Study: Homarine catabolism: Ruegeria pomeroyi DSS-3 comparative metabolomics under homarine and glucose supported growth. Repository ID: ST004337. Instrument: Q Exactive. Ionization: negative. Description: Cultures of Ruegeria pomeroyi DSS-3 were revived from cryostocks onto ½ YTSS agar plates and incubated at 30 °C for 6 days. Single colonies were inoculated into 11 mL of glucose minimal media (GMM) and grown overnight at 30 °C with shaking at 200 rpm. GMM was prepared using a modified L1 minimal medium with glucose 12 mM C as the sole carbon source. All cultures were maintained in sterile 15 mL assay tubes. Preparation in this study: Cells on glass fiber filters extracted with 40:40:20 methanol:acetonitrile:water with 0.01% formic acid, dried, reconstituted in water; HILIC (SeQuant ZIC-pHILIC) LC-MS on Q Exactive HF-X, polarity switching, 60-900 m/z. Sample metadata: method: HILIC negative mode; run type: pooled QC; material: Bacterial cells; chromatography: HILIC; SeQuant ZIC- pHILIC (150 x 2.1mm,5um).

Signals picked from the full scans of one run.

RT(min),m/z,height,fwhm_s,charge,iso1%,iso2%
10.07,346.8789,7.9e4,7,-,-,-
10.07,125.8988,6.1e4,10,-,-,-
10.07,168.0493,5.8e4,20,-,-,-
10.07,156.9804,5.7e4,24,-,-,-
10.08,214.0811,1.2e5,27,-,-,-
10.08,313.9310,1.1e5,9,-,-,-
10.08,314.8733,5.1e4,4,-,-,-
10.08,116.0342,4.5e4,33,-,-,-
10.10,82.0479,4.9e4,24,-,-,-
10.11,129.0182,2.2e5,21,-,-,-
10.11,227.2014,5.0e4,22,-,-,-
10.11,160.9534,3.9e4,9,-,-,-
10.13,154.0864,4.1e4,6,-,-,-
10.15,61.0164,2.1e5,4,-,-,-
10.16,157.0358,9.2e4,13,-,-,-
10.16,210.9132,5.7e4,4,-,-,-
10.18,149.0459,1.2e5,8,-,-,-
10.18,146.0714,1.0e5,16,-,-,-
10.18,144.0557,1.0e5,10,-,-,-
10.18,185.0824,6.0e4,7,-,-,-
10.18,127.0502,4.2e4,11,-,-,-
10.19,188.9388,4.3e4,11,-,-,-
10.21,90.9701,1.3e5,32,-,-,-
10.22,120.0556,4.0e5,6,-,-,-
10.22,131.0353,3.3e5,4,-,-,-
10.22,118.0399,3.1e5,4,-,-,-
10.22,105.0446,3.0e5,8,-,-,-
10.22,163.0617,3.0e5,4,-,-,-
10.22,148.0507,2.9e5,11,-,-,-
10.22,121.0508,2.9e5,14,-,-,-
10.22,92.0242,2.8e5,16,-,-,-
10.22,130.0400,2.7e5,5,-,-,-
10.22,134.0349,2.6e5,11,-,-,-
10.22,133.0509,2.6e5,4,-,-,-
10.22,136.0506,2.6e5,12,-,-,-
10.22,171.0668,2.5e5,8,-,-,-
10.22,157.0511,2.1e5,7,-,-,-
10.22,186.0778,2.1e5,7,-,-,-
10.22,122.0349,2.0e5,6,-,-,-
10.22,150.0664,2.0e5,24,-,-,-
10.22,159.0666,2.0e5,7,-,-,-
10.22,189.0773,1.5e5,4,-,-,-
10.22,162.0664,1.4e5,8,-,-,-
10.22,90.0085,1.3e5,8,-,-,-
10.22,172.0620,1.3e5,12,-,-,-
10.22,198.0779,1.2e5,6,-,-,-
10.22,173.0823,1.0e5,7,-,-,-
10.22,133.0397,1.0e5,11,-,-,-
10.22,93.0082,1.0e5,10,-,-,-
10.22,121.0396,9.7e4,12,-,-,-
10.22,160.0507,9.4e4,8,-,-,-
10.22,116.0242,8.1e4,14,-,-,-
10.22,190.0727,8.0e4,16,-,-,-
10.22,96.0555,7.2e4,49,-,-,-
10.22,134.0714,6.3e4,16,-,-,-
10.22,165.0772,6.2e4,15,-,-,-
10.22,135.0554,6.1e4,49,-,-,-
10.22,146.0351,6.0e4,13,-,-,-
10.22,164.0457,5.9e4,16,-,-,-
10.22,152.0456,5.0e4,16,-,-,-
10.22,125.8989,4.8e4,16,-,-,-
10.22,191.0568,4.7e4,10,-,-,-
10.24,207.0506,1.3e5,12,-,-,-
10.24,175.9536,4.1e4,14,-,-,-
10.26,95.9750,1.9e5,48,-,-,-
10.26,117.0910,5.7e4,81,-,-,-
10.27,61.0020,1.3e5,4,-,-,-
10.29,301.9978,8.8e4,13,-,-,-
10.29,379.9751,7.7e4,13,-,-,-
10.29,127.0252,6.3e4,12,-,-,-
10.29,100.0392,5.9e4,53,-,-,-
10.29,170.9960,4.8e4,33,-,-,-
10.30,87.0075,8.6e4,23,-,-,-
10.30,300.9042,6.1e4,34,-,-,-
10.30,130.0272,5.9e4,14,-,-,-
10.30,113.0345,4.7e4,12,-,-,-
10.30,120.0192,4.7e4,12,-,-,-
10.32,235.9533,1.4e5,82,-,-,-
10.34,115.0025,4.0e5,25,-,-,-
10.34,118.0498,2.6e5,11,-,-,-
10.34,61.0165,1.9e5,11,-,-,-
10.34,292.0165,7.0e4,11,-,-,-
10.34,79.9561,5.0e4,13,-,-,-
10.35,67.0289,4.5e4,16,-,-,-
10.37,80.0106,7.6e4,48,-,-,-
10.37,268.9015,4.7e4,17,-,-,-
10.37,107.0370,4.2e4,20,-,-,-
10.37,136.8619,3.7e4,5,-,-,-
10.38,234.9214,1.7e5,62,-,-,-
10.40,115.0057,4.3e4,15,-,-,-
10.40,176.9284,3.9e4,9,-,-,-
10.42,156.9508,4.2e4,19,-,-,-
10.43,473.2828,4.2e4,30,-,-,-
10.43,133.0590,4.1e4,8,-,-,-
10.45,136.9357,7.3e4,52,-,-,-
10.45,235.1211,6.9e4,73,-,-,-
10.45,165.0399,5.9e4,9,-,-,-
10.45,87.0187,5.1e4,87,-,-,-
10.45,123.7852,4.2e4,7,-,-,-
10.46,189.0874,1.3e5,11,-,-,-
10.46,137.0346,7.8e4,16,-,-,-
10.46,119.0240,5.5e4,21,-,-,-
10.48,370.8687,1.6e5,59,-,-,-
10.48,371.8681,6.6e4,35,-,-,-
10.48,254.9067,4.3e4,11,-,-,-
10.48,252.0737,4.3e4,9,-,-,-
10.50,144.9746,4.1e4,12,-,-,-
10.51,216.0886,4.4e4,21,-,-,-
10.51,72.9918,4.4e4,11,-,-,-
10.53,122.0348,1.6e5,9,-,-,-
10.53,116.9274,1.2e5,67,-,-,-
10.53,61.0359,1.1e5,12,-,-,-
10.53,332.8842,8.8e4,31,-,-,-
10.53,116.0243,6.2e4,12,-,-,-
10.53,162.0777,4.7e4,9,-,-,-
10.53,225.0893,4.1e4,9,-,-,-
10.54,61.0168,1.8e5,16,-,-,-
10.54,312.8992,1.1e5,47,-,-,-
10.54,210.9135,4.6e4,27,-,-,-
10.54,61.0258,4.5e4,10,-,-,-
10.54,221.1543,4.1e4,5,-,-,-
10.54,112.0141,4.0e4,14,-,-,-
10.56,193.0137,8.6e4,8,-,-,-
10.56,203.0559,6.2e4,8,-,-,-
10.56,82.0479,5.1e4,24,-,-,-
10.56,170.9960,4.9e4,35,-,-,-
10.56,95.9835,4.0e4,8,-,-,-
10.56,160.9535,3.7e4,8,-,-,-
10.57,172.0621,6.5e4,21,-,-,-
10.59,169.0976,4.4e4,16,-,-,-
10.61,233.9239,2.5e5,62,-,-,-
10.61,174.9612,1.4e5,63,-,-,-
10.61,188.9388,5.2e4,8,-,-,-
10.61,287.9114,5.0e4,7,-,-,-
10.61,185.0824,4.1e4,9,-,-,-
10.62,218.9631,6.6e4,48,-,-,-
10.62,72.0079,6.3e4,58,-,-,-
10.62,125.8990,4.0e4,20,-,-,-
10.64,122.0349,2.0e5,3,-,-,-
10.64,125.0345,1.2e5,6,-,-,-
10.64,237.0613,1.2e5,14,-,-,-
10.64,111.0188,1.1e5,4,-,-,-
10.64,61.9981,1.1e5,79,-,-,-
10.64,134.0714,8.3e4,11,-,-,-
10.64,135.0666,6.0e4,20,-,-,-
10.64,146.0350,6.0e4,10,-,-,-
10.64,120.0192,5.2e4,9,-,-,-
10.64,239.1399,4.9e4,24,-,-,-
10.64,94.0286,4.7e4,9,-,-,-
10.65,88.0028,1.8e5,52,-,-,-
10.67,294.8883,8.1e4,33,-,-,-
10.67,162.9592,6.5e4,50,-,-,-
10.67,216.9214,6.1e4,35,-,-,-
10.67,195.9389,5.0e4,9,-,-,-
10.69,194.9393,3.6e5,58,-,-,-
10.69,234.9321,1.0e5,41,-,-,-
10.69,61.0140,8.5e4,39,-,-,-
10.71,134.9721,9.2e4,56,-,-,-
10.71,254.9065,4.7e4,7,-,-,-
10.72,195.0505,1.3e5,12,-,-,-
10.72,214.0799,1.2e5,28,-,-,-
10.72,354.8661,6.8e4,45,-,-,-
10.72,122.9664,5.6e4,48,-,-,-
10.72,138.0299,4.1e4,8,-,-,-
10.74,61.0165,2.5e5,10,-,-,-
10.75,145.0510,3.7e5,5,-,-,-
10.75,68.0130,3.4e5,5,-,-,-
10.75,92.0242,3.4e5,5,-,-,-
10.75,136.0506,2.9e5,6,-,-,-
10.75,110.0348,2.3e5,5,-,-,-
10.75,120.0556,2.3e5,6,-,-,-
10.75,131.0353,2.1e5,5,-,-,-
10.75,66.0085,2.1e5,6,-,-,-
10.75,163.0617,2.0e5,5,-,-,-
10.75,148.0507,2.0e5,6,-,-,-
10.75,123.0553,1.9e5,10,-,-,-
10.75,65.9973,1.9e5,4,-,-,-
10.75,95.0238,1.7e5,5,-,-,-
10.75,107.0432,1.7e5,8,-,-,-
10.75,147.0666,1.7e5,5,-,-,-
10.75,111.0552,1.6e5,5,-,-,-
10.75,138.0663,1.6e5,6,-,-,-
10.75,133.0509,1.6e5,5,-,-,-
10.75,175.0618,1.5e5,5,-,-,-
10.75,124.0505,1.5e5,6,-,-,-
10.75,177.0774,1.3e5,4,-,-,-
10.75,99.0188,1.3e5,12,-,-,-
10.75,108.0192,1.3e5,4,-,-,-
10.75,186.0401,1.1e5,11,-,-,-
10.75,149.0459,1.1e5,13,-,-,-
10.75,67.0289,9.1e4,5,-,-,-
10.75,96.0079,8.6e4,7,-,-,-
10.75,202.0728,8.1e4,21,-,-,-
10.75,108.0555,7.6e4,6,-,-,-
10.75,84.0191,6.1e4,11,-,-,-
10.75,162.0777,4.0e4,5,-,-,-
10.77,191.0555,3.0e5,10,-,-,-
10.77,128.0342,1.3e5,16,-,-,-
10.77,161.0824,3.8e4,11,-,-,-
10.79,288.1201,2.5e5,12,-,-,-
10.79,140.9851,4.8e4,16,-,-,-
10.80,98.0599,1.6e5,13,-,-,-
10.82,173.0449,1.6e5,12,-,-,-
10.82,214.0814,1.3e5,6,-,-,-
10.82,316.0163,5.3e4,9,-,-,-
10.82,116.0342,5.3e4,10,-,-,-
10.82,208.0223,4.8e4,4,-,-,-
10.83,155.9460,2.9e5,64,-,-,-
10.83,293.8912,1.1e5,27,-,-,-
10.83,156.9541,6.4e4,53,-,-,-
10.83,160.9533,3.9e4,6,-,-,-
10.85,311.9016,1.7e5,58,-,-,-
10.85,129.0546,5.3e4,21,-,-,-
10.85,143.0341,5.2e4,16,-,-,-
10.87,215.0324,1.3e5,14,-,-,-
10.88,134.0713,8.3e4,3,-,-,-
10.88,160.0508,6.8e4,7,-,-,-
10.88,133.0397,6.0e4,8,-,-,-
10.88,135.0554,5.1e4,8,-,-,-
10.90,156.9432,2.0e5,78,-,-,-
10.90,284.2676,9.1e4,65,-,-,-
10.90,173.9608,5.1e4,5,-,-,-
10.93,101.0232,1.3e5,24,-,-,-
10.93,107.0370,5.1e4,18,-,-,-
10.95,171.1382,6.1e4,47,-,-,-
10.95,156.9507,5.4e4,7,-,-,-
10.96,71.0126,1.3e5,22,-,-,-
10.96,217.0294,6.7e4,10,-,-,-
10.98,207.0358,7.2e4,16,-,-,-
10.98,157.0113,4.5e4,12,-,-,-
10.99,137.0346,6.7e4,19,-,-,-
10.99,362.9912,5.3e4,7,-,-,-
10.99,239.1399,4.2e4,23,-,-,-
11.02,474.9820,6.6e4,7,-,-,-
11.02,199.1699,6.0e4,66,-,-,-
11.04,378.9939,7.5e4,10,-,-,-
11.04,95.9828,4.6e4,5,-,-,-
11.05,397.0043,3.5e5,13,1,21,14
11.05,88.0392,1.5e5,10,-,-,-
11.05,101.0708,7.9e4,10,-,-,-
11.05,481.1638,7.0e4,8,-,-,-
11.05,335.0953,6.7e4,7,-,-,-
11.05,61.0260,5.5e4,41,-,-,-
11.05,183.0169,4.9e4,7,-,-,-
11.05,119.0239,4.2e4,5,-,-,-
11.07,118.0399,2.0e5,5,-,-,-
11.07,146.0579,1.0e5,13,-,-,-
11.07,90.0086,6.9e4,7,-,-,-
11.07,229.0438,4.2e4,4,-,-,-
11.08,325.1253,1.6e5,9,-,-,-
11.08,341.0091,1.1e5,15,-,-,-
11.08,314.1169,6.9e4,9,-,-,-
11.10,61.0039,9.6e4,28,-,-,-
11.11,61.0166,2.3e5,10,-,-,-
11.11,353.0596,8.4e4,22,-,-,-
11.11,82.0479,4.9e4,7,-,-,-
11.13,145.0511,3.6e5,13,-,-,-
11.13,65.0132,3.1e5,5,-,-,-
11.13,136.0506,2.0e5,5,-,-,-
11.13,66.0085,1.7e5,5,-,-,-
11.13,346.0560,1.6e5,16,-,-,-
11.13,110.0348,1.5e5,12,-,-,-
11.13,186.0777,1.5e5,8,-,-,-
11.13,107.0239,1.3e5,16,-,-,-
11.13,149.0458,8.1e4,5,-,-,-
11.13,134.0713,7.4e4,8,-,-,-
11.13,108.0555,5.4e4,12,-,-,-
11.13,113.0345,4.8e4,10,-,-,-
11.13,110.0429,4.6e4,12,-,-,-
11.13,132.0292,4.3e4,10,-,-,-
11.14,159.0667,1.4e5,7,-,-,-
11.14,133.0509,1.3e5,13,-,-,-
11.14,177.0773,8.2e4,5,-,-,-
11.14,198.0779,8.1e4,7,-,-,-
11.14,140.0455,5.2e4,7,-,-,-
11.14,152.0457,5.1e4,8,-,-,-
11.14,164.0456,5.0e4,8,-,-,-
11.14,146.0349,4.8e4,5,-,-,-
11.14,417.1911,4.4e4,12,-,-,-
11.16,113.0232,9.1e4,31,-,-,-
11.16,373.0232,7.3e4,14,-,-,-
11.16,115.0058,5.5e4,5,-,-,-
11.16,519.0914,4.6e4,10,-,-,-
11.17,161.0447,1.3e5,18,-,-,-
11.17,129.0546,6.3e4,11,-,-,-
11.19,89.0232,1.2e5,43,-,-,-
11.19,525.0060,3.9e4,13,-,-,-
11.21,143.0340,5.4e4,15,-,-,-
11.22,540.0536,7.5e4,14,-,-,-
11.22,350.0440,6.8e4,10,-,-,-
11.24,61.9980,1.1e5,11,-,-,-
11.24,129.0910,9.4e4,19,-,-,-
11.24,210.0590,7.0e4,35,-,-,-
11.24,179.0555,7.0e4,13,-,-,-
11.24,134.9720,6.6e4,5,-,-,-
11.25,61.0167,2.2e5,10,-,-,-
11.25,215.0677,3.8e4,10,-,-,-
11.27,341.9932,6.7e4,5,-,-,-
11.27,156.9956,5.4e4,9,-,-,-
11.27,239.1400,4.3e4,10,-,-,-
11.33,115.0389,7.3e4,30,-,-,-
11.34,214.0811,1.3e5,11,-,-,-
11.34,170.9961,7.3e4,15,-,-,-
11.34,217.0827,5.8e4,7,-,-,-
11.36,92.0242,3.6e5,6,-,-,-
11.36,82.0286,3.5e5,18,-,-,-
11.36,65.0133,3.0e5,7,-,-,-
11.36,136.0506,2.8e5,7,-,-,-
11.36,123.0553,2.4e5,19,-,-,-
11.36,134.0350,2.4e5,5,-,-,-
11.36,159.0668,2.3e5,6,-,-,-
11.36,171.0668,2.2e5,15,-,-,-
11.36,111.0552,1.7e5,19,-,-,-
11.36,157.0510,1.5e5,12,-,-,-
11.36,108.0192,1.5e5,5,-,-,-
11.36,147.0665,1.2e5,16,-,-,-
11.36,61.0174,1.2e5,4,-,-,-
11.36,162.0664,1.1e5,18,-,-,-
11.36,134.0713,9.3e4,9,-,-,-
11.36,96.0554,8.7e4,4,-,-,-
11.36,144.0557,8.2e4,10,-,-,-
11.37,91.0208,2.2e5,89,-,-,-
11.37,105.0446,2.1e5,17,-,-,-
11.37,150.0663,2.0e5,19,-,-,-
11.37,115.0025,5.7e4,13,-,-,-
11.39,98.9478,2.9e5,128,-,-,-
11.39,107.0432,1.9e5,26,-,-,-
11.39,117.0182,1.2e5,14,-,-,-
11.40,194.9052,1.8e5,14,-,-,-
11.40,95.9749,1.6e5,15,-,-,-
11.40,123.9010,1.2e5,25,-,-,-
11.40,100.9449,1.1e5,37,-,-,-
11.42,138.0186,9.9e4,26,-,-,-
11.42,80.0106,6.1e4,7,-,-,-
11.44,61.0359,1.5e5,25,-,-,-
11.44,231.0983,1.3e5,11,-,-,-
11.44,85.0283,1.2e5,27,-,-,-
11.45,84.0079,1.2e5,73,-,-,-
11.45,273.0730,1.0e5,7,-,-,-
11.45,359.0452,9.5e4,6,-,-,-
11.47,61.1153,2.5e5,29,-,-,-
11.47,181.0135,1.5e5,11,-,-,-
11.47,205.1593,1.3e5,61,-,-,-
11.47,202.0028,1.1e5,15,-,-,-
11.48,104.0341,1.6e5,15,-,-,-
11.48,147.0290,1.1e5,29,-,-,-
11.48,88.9868,9.2e4,37,-,-,-
11.50,68.0130,3.0e5,18,-,-,-
11.50,82.0398,2.2e5,9,-,-,-
11.50,86.0235,2.1e5,29,-,-,-
11.50,248.9731,1.2e5,56,-,-,-
11.50,108.0191,1.2e5,11,-,-,-
11.50,121.0397,1.0e5,24,-,-,-
11.50,322.0076,9.9e4,14,-,-,-
11.51,293.0991,3.2e5,14,-,-,-
11.51,114.0185,1.2e5,19,-,-,-
11.51,487.3629,1.0e5,17,-,-,-
11.53,475.9657,1.4e5,24,-,-,-
11.55,87.0439,1.7e5,119,-,-,-
11.55,184.0011,1.4e5,19,-,-,-
11.55,61.9981,1.4e5,9,-,-,-
11.55,129.0910,1.2e5,14,-,-,-
11.55,145.5891,1.2e5,8,-,-,-
11.55,357.1337,1.0e5,5,-,-,-
11.56,226.9105,1.3e5,21,-,-,-
11.56,112.9981,1.1e5,7,-,-,-
11.56,100.0392,1.1e5,20,-,-,-
11.57,337.0630,4.0e5,24,-,-,-
11.57,129.0183,1.9e5,15,-,-,-
11.59,78.9656,2.0e5,114,-,-,-
11.59,331.0552,1.7e5,20,-,-,-
11.61,157.1225,1.5e5,218,-,-,-
11.62,217.0825,1.7e5,11,-,-,-
11.64,322.0076,9.1e4,6,-,-,-
11.65,61.0167,2.4e5,17,-,-,-
11.65,98.0235,1.9e5,144,-,-,-
11.65,210.0590,6.6e4,41,-,-,-
11.65,353.0381,5.0e4,6,-,-,-
11.67,96.9836,2.4e5,149,-,-,-
11.67,506.0987,8.8e4,10,-,-,-
11.69,131.0349,1.2e5,12,-,-,-
11.69,359.0454,6.7e4,8,-,-,-
11.69,82.9597,5.4e4,16,-,-,-
11.70,398.9889,1.1e5,29,-,-,-
11.70,140.9851,7.0e4,27,-,-,-
11.70,208.0200,5.6e4,6,-,-,-
11.72,341.9929,1.0e5,6,-,-,-
11.72,72.0079,5.3e4,8,-,-,-
11.72,113.0345,4.3e4,6,-,-,-
11.73,288.9090,5.3e4,14,-,-,-
11.75,208.9342,1.7e5,41,-,-,-
11.75,187.0241,5.8e4,9,-,-,-
11.75,105.9348,4.1e4,13,-,-,-
11.77,199.1699,5.4e4,20,-,-,-
11.78,286.9120,1.2e5,37,-,-,-
11.78,144.0558,5.7e4,15,-,-,-
11.78,522.1846,5.3e4,10,-,-,-
11.80,499.1990,7.5e4,8,-,-,-
11.81,399.1545,1.4e5,13,-,-,-
11.81,160.0607,6.8e4,10,-,-,-
